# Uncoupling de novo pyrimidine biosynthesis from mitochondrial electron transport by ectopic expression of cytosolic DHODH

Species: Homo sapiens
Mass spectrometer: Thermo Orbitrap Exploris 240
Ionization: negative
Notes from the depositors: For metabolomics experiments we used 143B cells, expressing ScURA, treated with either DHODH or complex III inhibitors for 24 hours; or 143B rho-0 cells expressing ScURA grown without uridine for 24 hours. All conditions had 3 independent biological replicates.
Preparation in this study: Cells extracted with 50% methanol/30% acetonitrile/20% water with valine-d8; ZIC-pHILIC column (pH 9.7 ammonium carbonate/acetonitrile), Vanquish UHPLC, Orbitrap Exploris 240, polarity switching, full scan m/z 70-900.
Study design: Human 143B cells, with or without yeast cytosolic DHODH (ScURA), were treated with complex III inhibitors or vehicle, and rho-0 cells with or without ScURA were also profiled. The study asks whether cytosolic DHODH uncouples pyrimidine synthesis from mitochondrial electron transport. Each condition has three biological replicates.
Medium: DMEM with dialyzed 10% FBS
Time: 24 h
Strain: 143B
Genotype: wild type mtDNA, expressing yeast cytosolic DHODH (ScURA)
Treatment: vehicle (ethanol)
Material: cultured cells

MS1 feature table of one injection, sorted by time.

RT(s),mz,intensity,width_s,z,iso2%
892,154.915,1.3e6,11,-,-
892,358.799,1.1e6,10,-,-
892,570.728,6.4e5,13,-,-
892,278.852,6.1e5,12,-,-
892,480.737,4.8e5,11,-,-
892,274.887,4.0e5,24,-,-
892,304.870,3.6e5,13,-,-
892,400.789,2.9e5,9,-,-
892,426.807,2.1e5,11,-,-
892,200.903,2.0e5,13,-,-
892,502.771,1.3e5,4,-,-
893,198.905,1.3e6,12,-,-
893,97.984,4.0e5,15,-,-
893,360.797,3.7e5,9,-,-
893,414.765,3.7e5,7,-,-
893,216.916,3.0e5,9,-,-
893,172.926,2.7e5,6,-,-
893,290.861,2.6e5,18,-,-
893,482.735,2.2e5,7,-,-
893,416.763,1.9e5,4,-,-
893,420.799,1.9e5,7,-,-
893,161.958,1.9e5,11,-,-
893,119.002,1.8e5,12,-,-
893,237.134,1.7e5,13,-,-
893,322.842,1.2e5,9,-,-
894,118.958,6.5e5,17,-,-
894,238.859,6.3e5,9,-,-
894,292.828,4.9e5,8,-,-
894,520.730,3.2e5,13,-,-
894,564.720,3.0e5,11,-,-
894,336.818,2.9e5,9,-,-
894,692.666,2.4e5,20,-,-
894,82.030,1.9e5,12,-,-
894,238.898,1.9e5,10,-,-
894,129.056,1.3e5,10,-,-
894,260.906,1.0e5,10,-,-
895,586.702,4.1e5,13,-,-
895,222.891,2.3e5,11,-,-
895,156.914,2.1e5,10,-,-
895,141.974,2.0e5,12,-,-
895,96.989,1.5e5,8,-,-
896,670.684,2.0e5,11,-,-
896,214.911,1.6e5,10,-,-
896,185.118,1.1e5,14,-,-
897,212.913,1.3e6,16,-,-
897,61.000,4.2e5,5,-,-
897,74.968,3.2e5,13,-,-
897,250.869,2.2e5,15,-,-
897,457.775,1.9e5,8,-,-
897,708.640,1.9e5,13,-,-
897,830.578,1.8e5,6,-,-
897,374.772,1.6e5,7,-,-
898,456.776,1.6e5,14,-,-
898,600.709,1.3e5,12,-,-
899,61.001,5.2e5,4,-,-
899,95.987,1.3e5,6,-,-
900,252.905,3.0e5,24,-,-
900,506.754,1.6e5,14,-,-
901,101.061,1.3e6,7,-,-
902,623.710,1.9e5,5,-,-
902,235.121,1.3e5,17,-,-
902,293.176,8.4e4,5,-,-
903,156.946,7.1e5,16,-,-
903,224.166,2.5e5,21,-,-
904,511.779,2.1e5,18,-,-
905,458.797,1.9e5,11,-,-
905,466.784,1.9e5,9,-,-
905,379.833,1.6e5,7,-,-
906,462.797,1.5e5,8,-,-
906,578.772,1.5e5,33,-,-
907,162.960,1.2e6,5,-,-
907,660.718,2.4e5,7,-,-
907,478.793,1.3e5,8,-,-
908,538.780,3.9e5,13,-,-
908,424.828,3.7e5,9,-,-
908,519.766,1.3e5,9,-,-
909,60.999,4.8e5,7,-,-
909,450.810,2.7e5,12,-,-
909,503.792,2.4e5,10,-,-
909,371.846,1.9e5,9,-,-
909,176.961,1.7e5,23,-,-
909,611.758,1.6e5,7,-,-
909,143.071,1.1e5,9,-,-
909,61.011,1.1e5,13,-,-
910,416.841,1.4e6,20,-,-
910,456.834,7.4e5,23,-,-
910,628.770,4.5e5,20,-,-
910,644.744,2.9e5,13,-,-
910,590.743,2.5e5,9,-,-
910,609.757,2.4e5,24,-,-
910,417.824,2.3e5,10,-,-
910,696.707,1.1e5,11,-,-
910,637.741,1.1e5,4,-,-
911,60.987,6.2e5,11,-,-
911,355.872,4.7e5,9,-,-
911,442.823,3.8e5,13,-,-
911,568.761,2.2e5,10,-,-
911,742.723,1.3e5,7,-,-
912,617.744,1.9e5,8,-,-
912,74.025,1.6e5,32,-,-
